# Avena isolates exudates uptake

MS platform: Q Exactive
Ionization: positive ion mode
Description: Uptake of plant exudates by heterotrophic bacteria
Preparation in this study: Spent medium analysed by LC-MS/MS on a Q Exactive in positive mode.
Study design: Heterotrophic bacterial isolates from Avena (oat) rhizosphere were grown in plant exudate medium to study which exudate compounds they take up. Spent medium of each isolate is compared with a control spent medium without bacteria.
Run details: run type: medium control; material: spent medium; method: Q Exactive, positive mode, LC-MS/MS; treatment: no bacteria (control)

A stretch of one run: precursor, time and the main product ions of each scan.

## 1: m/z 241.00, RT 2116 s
70.066 36
102.991 41
169.200 46
213.994 100
232.004 74

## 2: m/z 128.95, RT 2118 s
55.055 35
62.983 100
83.086 55

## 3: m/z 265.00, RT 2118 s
223.977 46
241.988 100
256.004 23

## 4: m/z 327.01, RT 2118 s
98.985 100
174.993 48
251.001 14

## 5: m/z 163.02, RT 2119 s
55.939 2
92.039 2
105.034 22
121.008 4
134.884 3
139.019 11
163.019 100

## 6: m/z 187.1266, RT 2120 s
83.086 12
88.022 97
130.939 7
163.019 35
181.029 46
182.033 7
187.127 100

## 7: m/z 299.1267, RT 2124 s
130.939 46
153.014 6
167.945 5
187.002 100
243.064 16

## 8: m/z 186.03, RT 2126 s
88.022 24
139.019 4
163.019 93
181.029 100

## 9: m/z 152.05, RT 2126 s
58.066 11
59.074 18
136.895 1
152.048 100

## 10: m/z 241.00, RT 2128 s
163.074 34
176.907 35
213.992 100
223.978 79
232.004 70

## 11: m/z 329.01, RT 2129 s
98.985 100
174.993 35
176.990 19

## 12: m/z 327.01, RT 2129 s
98.985 100
174.993 48
251.001 20

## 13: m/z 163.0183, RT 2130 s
67.016 2
105.034 23
121.008 4
134.860 2
139.019 12
163.019 100

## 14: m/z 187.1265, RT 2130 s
83.086 16
88.022 100
163.019 32
164.022 7
181.029 36
187.127 94

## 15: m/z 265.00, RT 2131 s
63.890 5
113.109 7
223.978 37
241.989 100
256.004 25

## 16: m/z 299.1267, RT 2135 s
57.071 5
130.939 40
139.845 4
153.014 5
187.002 100
243.064 22

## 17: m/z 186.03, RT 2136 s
83.087 5
88.022 32
163.019 98
181.029 100

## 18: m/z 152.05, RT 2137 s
58.066 15
59.074 20
120.119 1
152.048 100

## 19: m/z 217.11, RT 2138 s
97.035 5
111.045 11
142.128 6
155.071 68
173.081 54
217.108 100

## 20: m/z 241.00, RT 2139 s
175.981 7
213.994 10
224.740 5
232.004 12
241.004 100

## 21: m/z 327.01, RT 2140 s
98.985 100
174.993 47
251.001 18

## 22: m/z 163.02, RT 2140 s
83.911 2
105.035 19
111.022 2
121.008 4
139.019 13
163.019 100

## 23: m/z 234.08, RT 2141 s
101.002 8
101.121 9
112.074 15
128.954 20
144.993 68
150.873 9
179.106 15
234.077 100

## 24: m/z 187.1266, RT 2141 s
83.086 12
88.022 84
105.049 4
163.019 35
164.022 6
181.029 36
182.033 7
187.127 100

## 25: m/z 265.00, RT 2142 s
115.071 6
223.978 33
241.988 100
256.004 29
265.004 79

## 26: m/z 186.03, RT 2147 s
83.087 4
88.023 31
130.939 5
163.019 93
181.029 100

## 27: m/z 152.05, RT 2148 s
58.066 11
59.074 18
84.953 1
130.111 1
152.048 100

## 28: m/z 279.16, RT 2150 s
57.071 13
149.024 100
167.034 10

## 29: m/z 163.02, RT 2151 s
50.052 2
93.856 2
105.034 23
121.008 4
139.018 16
163.019 100

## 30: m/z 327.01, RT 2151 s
98.985 100
174.993 57
251.001 20

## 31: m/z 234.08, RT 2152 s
88.023 8
128.954 13
144.993 64
149.060 9
179.108 9
205.123 13
234.078 100

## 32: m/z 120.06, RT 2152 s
65.040 5
91.055 5
93.941 3
94.107 3
97.009 4
120.056 100

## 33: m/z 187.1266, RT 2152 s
83.087 17
88.022 100
130.939 6
163.019 39
164.022 4
181.029 30
187.127 100

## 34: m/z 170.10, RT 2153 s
72.045 21
83.086 4
89.072 51
114.962 3
170.097 100

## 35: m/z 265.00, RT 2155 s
159.833 8
223.978 19
241.988 100
256.004 13

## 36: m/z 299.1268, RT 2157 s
130.939 44
187.002 100
243.065 14

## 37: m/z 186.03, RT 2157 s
88.022 33
163.019 100
181.029 99

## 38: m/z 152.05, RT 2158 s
50.006 1
55.919 1
58.066 14
59.074 17
68.078 1
79.964 1
87.932 1
96.089 1
117.099 1
152.048 100

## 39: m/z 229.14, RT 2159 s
55.055 43
83.086 100
111.045 31
129.055 39

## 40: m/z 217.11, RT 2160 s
53.959 5
55.962 6
58.008 6
77.988 6
93.972 7
111.045 11
155.071 49
158.082 7
173.081 62
199.014 7
199.097 10
217.107 100
